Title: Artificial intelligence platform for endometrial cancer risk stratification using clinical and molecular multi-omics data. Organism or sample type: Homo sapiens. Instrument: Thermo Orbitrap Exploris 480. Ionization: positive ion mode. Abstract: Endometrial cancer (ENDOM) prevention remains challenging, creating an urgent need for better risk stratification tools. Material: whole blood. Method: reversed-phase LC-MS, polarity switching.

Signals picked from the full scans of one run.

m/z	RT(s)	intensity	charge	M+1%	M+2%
98.975	73	7.6e6	-	-	-
213.000	73	7.5e6	1	5	-
159.028	77	6.5e6	1	5	-
79.018	78	8.8e6	-	-	-
71.029	79	1.2e7	-	-	-
210.050	80	1.3e7	1	9	-
98.975	80	1.2e7	-	-	-
79.018	80	9.7e6	-	-	-
124.024	81	7.7e6	-	-	-
120.081	83	1.5e7	-	-	-
104.992	84	1.2e7	-	-	-
79.018	86	1.2e7	-	-	-
82.537	86	9.6e6	-	-	-
104.992	86	9.1e6	-	-	-
71.029	88	1.8e7	-	-	-
70.013	88	6.7e6	-	-	-
124.024	88	1.3e7	-	-	-
315.080	90	2.8e7	-	-	-
142.035	92	3.5e7	-	-	-
71.029	92	1.9e7	-	-	-
79.018	92	1.4e7	-	-	-
123.055	96	9.0e6	1	6	-
153.066	96	8.2e6	1	8	-
98.975	96	2.0e7	-	-	-
101.008	99	7.7e6	-	-	-
232.155	99	6.6e6	1	12	-
116.986	100	6.5e6	-	-	-
119.019	100	1.1e7	1	3	17
120.081	101	9.4e7	1	15	1
293.098	102	1.1e7	1	13	-
101.008	102	8.3e6	1	4	16
120.081	102	1.5e8	1	9	-
166.086	102	1.3e8	1	10	-
188.068	102	3.1e7	1	10	-
210.050	102	2.2e7	1	11	-
161.066	102	1.8e7	-	-	-
175.119	102	1.7e7	1	7	-
248.077	102	1.6e7	1	16	13
264.055	102	1.5e7	1	12	-
156.077	102	1.3e7	1	9	-
103.054	102	1.2e7	1	11	-
114.066	102	1.2e7	1	7	-
266.088	102	6.8e6	1	17	15
315.068	102	6.7e6	1	20	13
369.112	102	6.6e6	1	21	-
119.019	108	1.2e7	-	-	-
101.008	108	9.4e6	1	14	-
71.029	108	7.4e6	-	-	-
98.975	111	2.6e7	-	-	-
79.018	112	9.5e6	-	-	-
79.018	114	8.7e6	-	-	-
100.076	118	1.8e7	1	6	-
116.986	119	7.9e6	-	-	-
98.975	121	2.8e7	-	-	-
101.008	127	6.6e6	-	-	-
98.975	132	2.7e7	-	-	-
101.008	132	6.4e6	-	-	-
98.975	137	2.7e7	-	-	-
98.975	147	2.7e7	-	-	-
98.975	156	2.6e7	-	-	-
79.018	157	7.7e6	-	-	-
98.975	159	2.5e7	-	-	-
79.018	165	7.5e6	-	-	-
98.975	170	2.3e7	-	-	-
98.975	174	2.4e7	-	-	-
98.975	179	2.4e7	-	-	-
98.975	182	2.2e7	-	-	-
98.975	188	2.0e7	-	-	-
346.009	195	8.8e6	-	-	-
79.018	202	9.6e6	-	-	-
188.070	207	4.8e8	1	13	1
205.097	207	1.0e8	1	12	1
227.079	207	6.1e7	1	12	1
146.060	207	4.7e7	1	10	-
170.060	207	1.6e7	1	11	-
144.081	207	1.3e7	1	11	-
159.092	207	1.2e7	1	14	-
249.061	207	1.0e7	1	10	-
303.065	207	9.0e6	1	16	-
447.134	207	8.9e6	1	30	-
118.065	207	7.8e6	1	8	-
207.110	209	1.3e7	1	10	-
185.129	209	9.9e6	1	11	-
181.072	210	9.1e6	1	8	-
79.018	212	9.7e6	-	-	-
195.113	213	9.5e6	1	12	-
246.170	214	1.6e7	1	15	1
175.034	221	9.5e6	1	7	-
181.072	223	7.7e6	1	7	-
247.144	226	6.9e6	1	16	-
79.018	228	8.0e6	-	-	-
362.151	232	6.0e7	1	19	2
155.974	234	1.1e7	1	5	-
102.128	236	8.9e6	-	-	-
197.128	236	7.6e6	1	11	-
118.123	236	6.5e6	-	-	-
98.975	238	1.3e7	-	-	-
79.018	238	7.6e6	-	-	-
140.002	240	1.7e7	-	-	-
195.088	242	3.3e7	1	8	-
287.101	242	6.9e6	1	15	-
265.119	242	6.6e6	1	14	-
98.975	248	1.2e7	-	-	-
158.013	248	7.8e6	-	-	-
260.186	259	1.1e7	1	14	-
102.128	263	1.5e7	-	-	-
102.128	270	1.6e7	-	-	-
98.975	272	9.2e6	-	-	-
249.095	272	9.6e6	1	9	-
102.128	279	1.7e7	-	-	-
104.992	280	8.3e6	-	-	-
102.128	286	1.9e7	1	8	-
118.123	288	1.4e7	-	-	-
98.975	288	7.8e6	-	-	-
102.128	292	2.0e7	-	-	-
286.202	298	2.8e7	1	17	2
601.266	302	6.7e6	1	38	10
239.092	305	7.1e7	1	13	1
279.084	305	3.3e7	1	13	2
301.066	305	7.6e6	1	14	-
102.128	306	2.6e7	-	-	-
301.118	310	7.1e6	1	18	-
367.140	314	7.4e6	1	17	-
102.128	316	2.8e7	-	-	-
102.128	318	2.9e7	-	-	-
118.123	325	2.2e7	-	-	-
171.149	325	2.0e7	1	10	-
310.202	327	7.1e6	1	18	-
288.217	331	2.7e7	1	17	2
118.123	332	2.3e7	-	-	-
363.217	342	2.2e7	1	23	4
246.243	344	8.5e6	1	15	-
331.205	345	1.8e7	1	18	5
299.139	345	7.3e6	1	20	-
247.001	356	9.4e6	1	8	-
314.233	359	2.5e7	1	18	2
102.128	361	5.0e7	-	-	-
118.123	363	3.3e7	-	-	-
74.060	363	9.2e6	-	-	-
238.178	365	1.4e7	1	15	-
216.196	365	8.1e6	1	13	-
299.139	365	8.1e6	-	-	-
262.238	366	8.6e6	1	16	-
102.128	367	5.6e7	-	-	-
314.233	367	9.3e6	1	19	-
585.270	375	2.6e7	1	37	8
328.248	376	1.0e7	1	18	-
118.123	377	3.8e7	-	-	-
132.138	377	3.3e7	-	-	-
88.112	377	1.5e7	-	-	-
316.248	379	3.9e7	1	19	2
274.274	381	6.6e7	1	17	2
226.180	381	6.3e7	1	15	-
266.173	381	4.8e7	1	15	-
198.185	381	9.8e6	1	13	-
244.191	381	9.6e6	1	12	-
777.693	381	8.3e6	1	17	-
180.175	381	7.0e6	1	12	-
102.128	382	6.4e7	-	-	-
255.207	382	4.1e7	1	17	-
118.123	382	4.1e7	-	-	-
277.189	382	4.0e7	1	16	-
228.196	382	8.2e6	-	-	-
74.060	383	1.1e7	-	-	-
88.112	384	1.7e7	-	-	-
230.248	385	2.9e7	1	17	-
288.290	389	6.4e7	1	18	2
118.123	389	4.5e7	-	-	-
132.138	389	3.9e7	-	-	-
88.112	389	1.7e7	-	-	-
102.091	389	7.1e6	-	-	-
74.060	391	1.2e7	-	-	-
118.123	394	4.6e7	-	-	-
250.178	395	1.7e7	1	15	-
228.196	395	1.3e7	1	16	-
414.300	396	1.2e7	1	32	4
181.086	397	7.7e7	1	11	-
223.097	397	1.8e7	1	13	-
285.071	397	1.8e7	1	13	-
158.154	397	1.6e7	-	-	-
263.089	397	9.4e6	1	14	-
288.290	397	8.1e7	1	20	2
437.149	397	8.8e6	1	25	31
342.264	398	1.2e7	1	21	-
88.112	400	1.8e7	-	-	-
102.128	403	8.1e7	-	-	-
118.123	403	5.4e7	-	-	-
601.266	403	2.3e7	1	38	7
299.139	403	1.5e7	1	17	-
413.137	403	7.6e6	1	25	-
304.300	405	5.5e7	1	24	3
132.138	405	4.7e7	-	-	-
412.284	405	2.6e7	1	26	-
88.112	405	2.0e7	-	-	-
488.298	405	1.6e7	1	32	6
430.295	405	1.4e7	1	29	-
376.259	406	8.0e7	1	24	3
477.380	406	1.8e7	1	30	6
398.241	406	1.2e7	1	25	-
393.286	406	1.0e7	1	28	-
